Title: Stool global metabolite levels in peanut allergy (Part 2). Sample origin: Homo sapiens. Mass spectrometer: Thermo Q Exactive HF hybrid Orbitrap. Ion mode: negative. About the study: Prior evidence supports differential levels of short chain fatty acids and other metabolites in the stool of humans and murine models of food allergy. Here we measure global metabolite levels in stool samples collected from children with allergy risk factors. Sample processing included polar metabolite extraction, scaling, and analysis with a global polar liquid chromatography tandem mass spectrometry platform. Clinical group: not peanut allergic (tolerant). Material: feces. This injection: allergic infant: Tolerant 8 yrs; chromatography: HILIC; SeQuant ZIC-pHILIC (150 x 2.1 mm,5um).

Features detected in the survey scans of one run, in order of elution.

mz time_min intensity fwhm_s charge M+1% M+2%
188.0923 11.27 1.1e5 13 - - -
326.1090 11.27 1.1e5 11 - - -
359.1194 11.27 1.0e5 17 - - -
231.1093 11.27 8.5e4 16 - - -
149.0449 11.27 7.1e4 23 - - -
176.0638 11.27 7.1e4 20 - - -
89.0082 11.27 5.0e4 32 - - -
225.0066 11.27 4.8e4 7 - - -
253.0563 11.27 4.4e4 11 - - -
260.0778 11.29 1.3e5 24 - - -
215.1145 11.29 1.3e5 14 - - -
288.1199 11.29 9.5e4 26 - - -
232.0282 11.29 7.9e4 12 - - -
227.1146 11.29 7.3e4 11 - - -
131.0899 11.29 7.0e4 19 - - -
318.1306 11.29 6.9e4 8 - - -
155.0343 11.29 6.4e4 12 - - -
239.0669 11.29 6.3e4 16 - - -
243.0549 11.29 6.0e4 9 - - -
153.0187 11.29 6.0e4 14 - - -
237.1246 11.29 5.7e4 18 - - -
143.0707 11.29 5.2e4 19 - - -
153.0161 11.29 4.8e4 21 - - -
155.0649 11.29 4.8e4 8 - - -
188.0089 11.31 3.1e5 19 - - -
290.0880 11.31 9.3e4 17 - - -
206.0664 11.31 8.6e4 22 - - -
257.1250 11.31 8.6e4 13 - - -
253.0827 11.31 8.2e4 21 - - -
159.0292 11.31 7.2e4 41 - - -
161.0075 11.31 6.8e4 15 - - -
263.0771 11.31 6.4e4 33 - - -
80.0106 11.31 6.2e4 49 - - -
470.1508 11.31 6.0e4 12 - - -
90.0267 11.31 5.8e4 22 - - -
157.0501 11.31 5.6e4 18 - - -
119.0341 11.33 2.0e5 10 - - -
170.0453 11.33 1.5e5 16 - - -
215.0667 11.33 1.2e5 18 - - -
115.0391 11.33 8.3e4 13 - - -
161.0813 11.33 8.0e4 15 - - -
146.0530 11.33 7.7e4 9 - - -
131.0706 11.33 7.1e4 14 - - -
368.1198 11.33 6.8e4 15 - - -
181.0137 11.33 6.6e4 12 - - -
99.0437 11.33 5.6e4 14 - - -
242.0779 11.33 5.4e4 11 - - -
128.0345 11.36 2.2e5 11 - - -
241.0351 11.36 9.9e4 14 - - -
125.0348 11.36 7.4e4 22 - - -
139.0392 11.36 6.6e4 9 - - -
89.0384 11.36 5.5e4 38 - - -
530.1725 11.36 5.1e4 13 - - -
188.0104 11.39 3.1e5 7 - - -
188.1036 11.39 2.6e5 19 1 11 -
288.0724 11.39 1.2e5 24 - - -
72.0205 11.39 7.7e4 11 - - -
93.5234 11.39 7.6e4 14 - - -
141.0162 11.39 6.6e4 25 - - -
189.0529 11.39 6.0e4 16 - - -
161.0827 11.39 5.1e4 12 - - -
512.1620 11.39 4.6e4 10 - - -
144.0660 11.41 3.2e5 17 - - -
289.1403 11.41 2.9e5 15 1 12 -
166.0537 11.41 1.2e5 32 - - -
377.1199 11.41 1.1e5 10 - - -
233.1025 11.41 1.0e5 16 - - -
183.0293 11.41 7.1e4 18 - - -
94.0288 11.41 7.1e4 17 - - -
122.0240 11.41 4.5e4 7 - - -
173.0451 11.43 3.3e5 8 - - -
162.0482 11.43 2.5e5 15 - - -
111.0191 11.43 1.8e5 46 - - -
124.0065 11.43 1.5e5 11 - - -
275.1249 11.43 1.2e5 20 - - -
344.0058 11.43 1.2e5 13 - - -
385.1352 11.43 7.6e4 25 - - -
209.0450 11.43 7.1e4 18 - - -
187.0507 11.43 5.6e4 7 - - -
128.0345 11.45 2.6e5 8 - - -
204.0508 11.45 2.5e5 26 1 10 -
101.0598 11.45 1.6e5 22 - - -
91.0389 11.45 1.0e5 9 - - -
115.0755 11.45 8.7e4 15 - - -
155.0344 11.45 6.7e4 10 - - -
161.0558 11.45 6.2e4 8 - - -
129.0550 11.45 5.0e4 16 - - -
102.0549 11.47 1.2e5 25 - - -
204.0872 11.47 6.6e4 14 - - -
272.1250 11.47 5.0e4 19 - - -
171.4987 11.47 4.7e4 14 - - -
145.0291 11.47 4.5e4 9 - - -
149.0449 11.47 4.4e4 11 - - -
161.0561 11.50 5.8e4 12 - - -
143.0706 11.50 5.4e4 19 - - -
74.9926 11.50 5.2e4 14 - - -
121.0286 11.52 1.5e5 41 - - -
217.0825 11.52 1.0e5 17 - - -
167.0432 11.52 6.7e4 11 - - -
139.0393 11.52 4.7e4 10 - - -
329.0301 11.54 2.0e5 14 1 12 -
164.0109 11.57 1.7e5 18 2 19 -
132.0294 11.57 1.0e5 17 - - -
232.0460 11.57 1.0e5 20 - - -
239.0770 11.57 5.6e4 23 - - -
301.1035 11.57 5.2e4 9 - - -
187.0356 11.57 5.1e4 13 - - -
76.9689 11.59 1.0e5 12 - - -
96.9763 11.59 9.1e4 27 - - -
101.0236 11.59 8.1e4 17 - - -
131.0899 11.59 6.7e4 19 - - -
256.0938 11.59 5.7e4 16 - - -
151.0392 11.59 4.9e4 19 - - -
270.0618 11.62 1.5e5 14 - - -
248.0230 11.62 1.0e5 11 - - -
115.0756 11.62 8.5e4 11 - - -
259.0818 11.62 8.0e4 17 - - -
314.1363 11.62 5.8e4 10 - - -
117.0548 11.62 5.1e4 16 - - -
265.0830 11.62 5.0e4 15 - - -
195.0382 11.62 4.9e4 10 - - -
269.0879 11.62 4.7e4 29 - - -
229.0350 11.64 2.7e5 22 - - -
303.0721 11.64 2.6e5 16 1 21 -
95.9790 11.64 1.4e5 35 - - -
165.0550 11.64 1.3e5 41 - - -
309.1091 11.64 1.0e5 16 - - -
242.0667 11.64 8.7e4 14 - - -
144.0661 11.64 8.4e4 10 - - -
156.0658 11.64 7.4e4 16 - - -
178.0715 11.64 7.2e4 23 - - -
295.0934 11.64 6.8e4 22 - - -
159.0654 11.64 5.8e4 11 - - -
96.9748 11.64 5.6e4 11 - - -
326.1092 11.64 5.6e4 11 - - -
241.0466 11.64 5.6e4 13 - - -
129.0660 11.64 5.5e4 10 - - -
223.0459 11.64 5.0e4 8 - - -
77.9485 11.64 5.0e4 19 - - -
176.0346 11.64 4.9e4 19 - - -
286.0566 11.64 4.8e4 7 - - -
96.2316 11.64 4.6e4 16 - - -
173.0969 11.64 4.4e4 11 - - -
248.0772 11.67 2.0e5 17 - - -
260.0774 11.67 2.0e5 16 - - -
228.0509 11.67 1.8e5 21 - - -
176.0558 11.67 1.6e5 17 - - -
199.0243 11.67 1.3e5 14 - - -
148.0427 11.67 1.1e5 16 - - -
239.9971 11.67 8.3e4 8 - - -
295.0671 11.67 8.0e4 8 - - -
342.0917 11.67 7.5e4 8 - - -
291.0833 11.67 6.6e4 8 - - -
199.0606 11.67 6.4e4 18 - - -
278.0339 11.67 6.2e4 11 - - -
92.0203 11.67 6.2e4 11 - - -
348.1407 11.67 6.0e4 10 - - -
146.4317 11.67 5.5e4 15 - - -
174.0763 11.67 5.0e4 7 - - -
284.0774 11.67 4.7e4 10 - - -
131.0608 11.70 2.4e5 8 - - -
276.0722 11.70 1.6e5 31 - - -
225.0512 11.70 9.3e4 13 - - -
125.0348 11.70 8.0e4 15 - - -
146.0672 11.70 7.6e4 13 - - -
103.9979 11.70 7.4e4 17 - - -
145.6599 11.70 5.8e4 13 - - -
272.0775 11.70 5.7e4 16 - - -
86.3643 11.70 5.5e4 13 - - -
208.0199 11.70 5.1e4 22 - - -
320.0111 11.70 4.7e4 16 - - -
146.0212 11.70 4.5e4 11 - - -
218.0665 11.72 3.3e5 47 - - -
278.0880 11.72 2.7e5 19 - - -
217.0350 11.72 2.4e5 21 - - -
488.1617 11.72 2.1e5 19 - - -
145.9807 11.72 1.6e5 16 - - -
273.0613 11.72 1.2e5 14 - - -
96.9764 11.72 1.2e5 23 - - -
315.0686 11.72 1.1e5 10 - - -
78.9578 11.72 9.8e4 19 - - -
271.0573 11.72 9.2e4 13 - - -
196.0245 11.72 8.6e4 11 - - -
146.0240 11.72 7.6e4 11 - - -
261.0614 11.72 7.6e4 45 - - -
243.0983 11.72 7.3e4 13 - - -
135.0443 11.72 7.2e4 15 - - -
261.0727 11.72 7.0e4 8 - - -
262.0930 11.72 6.4e4 11 - - -
309.0826 11.72 6.3e4 24 - - -
258.0381 11.75 2.8e5 10 - - -
198.0403 11.75 2.5e5 14 - - -
131.0074 11.75 2.4e5 14 - - -
280.1038 11.75 2.4e5 13 - - -
246.0615 11.75 1.5e5 40 - - -
219.0505 11.75 1.4e5 57 - - -
121.0288 11.75 1.4e5 11 - - -
221.0663 11.75 1.1e5 25 - - -
91.0389 11.75 1.1e5 16 - - -
416.1405 11.75 9.9e4 13 - - -
331.0458 11.75 8.9e4 14 - - -
94.9629 11.75 8.9e4 20 - - -
458.1516 11.75 7.6e4 15 - - -
145.6267 11.78 2.8e5 8 - - -
146.4647 11.78 2.6e5 10 - - -
202.0027 11.78 1.7e5 19 - - -
113.0235 11.78 1.6e5 17 - - -
146.0631 11.78 1.4e5 16 - - -
145.9820 11.78 1.4e5 10 - - -
124.0395 11.78 1.2e5 15 - - -
470.1511 11.78 1.1e5 16 - - -
186.0253 11.78 1.1e5 16 - - -
274.1046 11.78 1.1e5 35 - - -
287.0771 11.78 1.0e5 91 - - -
171.0291 11.78 1.0e5 13 - - -
196.0611 11.78 7.8e4 16 - - -
225.0071 11.78 6.4e4 19 - - -
205.0712 11.81 1.7e5 19 - - -
231.0506 11.81 1.0e5 67 - - -
337.0628 11.81 9.7e4 17 - - -
96.9687 11.81 9.1e4 61 - - -
389.1198 11.81 6.8e4 8 - - -
115.0391 11.81 6.7e4 8 - - -
102.0365 11.81 5.6e4 8 - - -
100.9845 11.83 2.3e5 10 - - -
287.0061 11.83 2.1e5 22 - - -
131.0063 11.83 1.9e5 23 - - -
387.0600 11.83 1.9e5 29 - - -
111.0190 11.83 1.8e5 16 - - -
274.0570 11.83 1.6e5 15 - - -
145.6273 11.83 1.1e5 11 - - -
174.0815 11.83 8.3e4 12 - - -
129.0381 11.83 6.1e4 9 - - -
142.0501 11.86 2.7e5 14 - - -
339.0932 11.86 1.9e5 22 - - -
432.1743 11.86 1.2e5 20 - - -
245.0776 11.86 1.1e5 16 - - -
95.9792 11.86 1.1e5 25 - - -
249.0977 11.86 9.2e4 20 - - -
287.9979 11.86 8.8e4 14 - - -
130.0501 11.86 7.8e4 15 - - -
243.0619 11.86 7.2e4 20 - - -
129.0548 11.86 7.2e4 12 - - -
93.0002 11.86 6.9e4 16 - - -
215.0191 11.86 6.7e4 13 - - -
75.0076 11.86 6.3e4 14 - - -
355.0883 11.86 6.1e4 11 - - -
107.8894 11.86 5.9e4 6 - - -
174.9852 11.86 5.7e4 9 - - -
169.0424 11.86 5.5e4 8 - - -
310.0682 11.86 5.4e4 15 - - -
159.0292 11.89 3.4e5 16 - - -
142.4970 11.89 2.6e5 19 - - -
267.0720 11.89 2.5e5 20 - - -
173.9987 11.89 8.8e4 10 - - -
123.9010 11.89 7.7e4 6 - - -
129.0185 11.89 6.6e4 22 - - -
303.1196 11.89 6.6e4 15 - - -
115.0025 11.89 6.5e4 10 - - -
117.0741 11.89 6.3e4 12 - - -
199.1699 11.89 6.3e4 12 - - -
157.0135 11.89 6.3e4 8 - - -
98.0237 11.89 5.0e4 31 - - -
133.0385 11.91 7.0e4 4 - - -
283.1047 11.91 6.1e4 16 - - -
181.0138 11.93 2.6e5 16 - - -
301.0651 11.93 1.9e5 10 - - -
114.0550 11.93 1.9e5 17 - - -
143.1071 11.93 1.7e5 66 - - -
115.0390 11.93 8.9e4 20 - - -
185.0449 11.93 6.8e4 30 - - -
266.0881 11.95 1.8e5 17 - - -
160.0609 11.95 1.7e5 17 - - -
103.0392 11.95 1.3e5 14 - - -
245.0663 11.95 1.0e5 23 - - -
103.0386 11.95 8.3e4 14 - - -
133.0266 11.95 7.5e4 13 - - -
125.0349 11.95 7.3e4 12 - - -
287.9988 11.95 6.0e4 16 - - -
193.0170 11.95 4.7e4 11 - - -
146.9962 11.97 2.9e5 14 - - -
186.0854 11.97 1.3e5 17 - - -
122.0237 11.97 7.2e4 11 - - -
111.0073 11.97 5.9e4 17 - - -
115.0755 12.00 1.2e5 35 - - -
101.0235 12.00 8.8e4 11 - - -
111.0079 12.00 8.7e4 21 - - -
259.0457 12.00 8.6e4 20 - - -
76.9689 12.00 6.7e4 8 - - -
114.0188 12.00 6.3e4 6 - - -
147.0610 12.02 3.4e5 10 - - -
290.0881 12.02 3.3e5 17 1 11 -
287.0496 12.02 1.9e5 11 - - -
149.0333 12.02 1.7e5 17 - - -
318.1305 12.02 1.3e5 22 1 12 -
271.0458 12.02 1.3e5 17 - - -
264.0723 12.02 1.1e5 25 - - -
218.0124 12.02 1.1e5 16 - - -
115.0029 12.02 1.1e5 8 - - -
110.9845 12.02 1.0e5 10 - - -
91.0391 12.02 9.8e4 18 - - -
236.0774 12.02 9.1e4 20 - - -
231.0618 12.02 9.0e4 23 - - -
216.0124 12.02 7.2e4 8 - - -
71.0127 12.02 5.3e4 16 - - -
156.0294 12.02 4.8e4 13 - - -
114.0551 12.04 1.7e5 17 - - -
308.0984 12.04 1.5e5 14 1 8 -
196.0245 12.04 1.0e5 16 - - -
101.0595 12.04 9.8e4 15 - - -
115.0392 12.04 7.9e4 22 - - -
216.0117 12.04 7.1e4 14 - - -
90.0266 12.04 6.2e4 16 - - -
162.0481 12.04 4.6e4 25 - - -
74.0351 12.04 4.4e4 16 - - -
202.0353 12.07 3.2e5 10 1 7 -
352.9968 12.07 2.8e5 13 1 13 59
297.0978 12.07 2.2e5 12 1 15 -
176.9926 12.07 9.3e4 13 - - -
199.0243 12.07 7.8e4 16 - - -
315.0392 12.07 7.2e4 10 - - -
245.0670 12.07 6.2e4 15 - - -
129.0549 12.07 6.1e4 22 1 17 -
108.0413 12.07 5.7e4 10 - - -
146.0782 12.07 5.1e4 13 - - -
456.1353 12.07 5.0e4 14 - - -
74.9925 12.07 4.9e4 23 - - -
253.1193 12.09 3.0e5 14 1 15 -
132.0571 12.09 2.8e5 6 - - -
244.0460 12.09 2.6e5 14 1 18 -
189.0399 12.09 1.5e5 23 - - -
264.0511 12.09 1.2e5 15 - - -
214.0352 12.09 1.2e5 30 - - -
474.1461 12.09 1.2e5 16 - - -
356.9923 12.09 1.1e5 14 - - -
90.9848 12.09 6.8e4 12 - - -
248.0774 12.09 5.8e4 16 - - -
201.0513 12.09 5.6e4 12 - - -
258.1096 12.09 5.0e4 14 - - -
136.0398 12.09 5.0e4 8 - - -
94.9631 12.09 4.4e4 14 - - -
187.0243 12.12 2.7e5 23 - - -
163.0064 12.12 2.6e5 12 - - -
243.0509 12.12 1.6e5 14 - - -
175.9940 12.12 1.3e5 14 - - -
248.0232 12.12 1.2e5 19 - - -
203.0013 12.12 1.0e5 13 - - -
214.0483 12.12 8.4e4 15 - - -
143.0343 12.12 6.9e4 31 - - -
225.0512 12.12 5.8e4 16 - - -
177.9919 12.12 4.9e4 15 - - -
205.0349 12.15 2.1e5 19 - - -
279.0179 12.15 1.9e5 12 - - -
121.0286 12.15 1.1e5 15 - - -
166.0536 12.15 9.0e4 25 - - -
168.0296 12.15 8.3e4 13 - - -
239.0558 12.15 7.9e4 11 - - -
80.9735 12.15 7.4e4 13 - - -
188.9858 12.17 2.0e5 15 - - -
102.0551 12.17 1.3e5 17 - - -
167.0342 12.17 6.5e4 17 - - -
361.1617 12.17 4.5e4 19 - - -
216.0509 12.20 2.9e5 15 - - -
90.9702 12.20 2.5e5 30 - - -
190.0352 12.20 1.6e5 12 - - -
307.1259 12.20 9.0e4 12 - - -
286.0567 12.20 7.0e4 12 - - -
268.0459 12.22 8.0e4 17 - - -
237.0836 12.24 1.4e5 17 - - -
274.1522 12.24 9.1e4 13 - - -
119.0228 12.24 5.7e4 9 - - -
260.0233 12.27 2.7e5 20 1 9 -
174.0473 12.27 2.6e5 16 - - -
248.0967 12.27 1.4e5 19 - - -
235.0456 12.27 1.3e5 17 - - -
171.1385 12.27 7.6e4 63 - - -
125.0348 12.27 6.7e4 26 - - -
222.0766 12.27 4.8e4 12 - - -
162.0764 12.27 4.7e4 12 - - -
143.1071 12.29 1.6e5 109 - - -
209.0120 12.29 1.5e5 25 - - -
195.0405 12.29 1.4e5 16 - - -
258.0707 12.29 1.1e5 16 - - -
321.1414 12.29 7.1e4 12 - - -
103.9977 12.29 6.9e4 12 - - -
123.9011 12.29 6.4e4 30 - - -
251.0033 12.29 6.0e4 7 - - -
343.1240 12.29 5.7e4 24 - - -
214.0676 12.29 5.4e4 13 - - -
145.0499 12.29 5.2e4 22 - - -
129.0913 12.29 5.1e4 13 - - -
77.9448 12.29 4.6e4 10 - - -
132.0789 12.29 4.5e4 7 - - -
175.0850 12.32 2.9e5 12 - - -
371.1657 12.32 2.2e5 13 1 9 -
121.0286 12.32 1.4e5 9 - - -
165.0552 12.32 1.4e5 39 - - -
101.0234 12.32 1.3e5 17 - - -
131.0543 12.32 1.1e5 14 - - -
139.0004 12.32 8.7e4 7 - - -
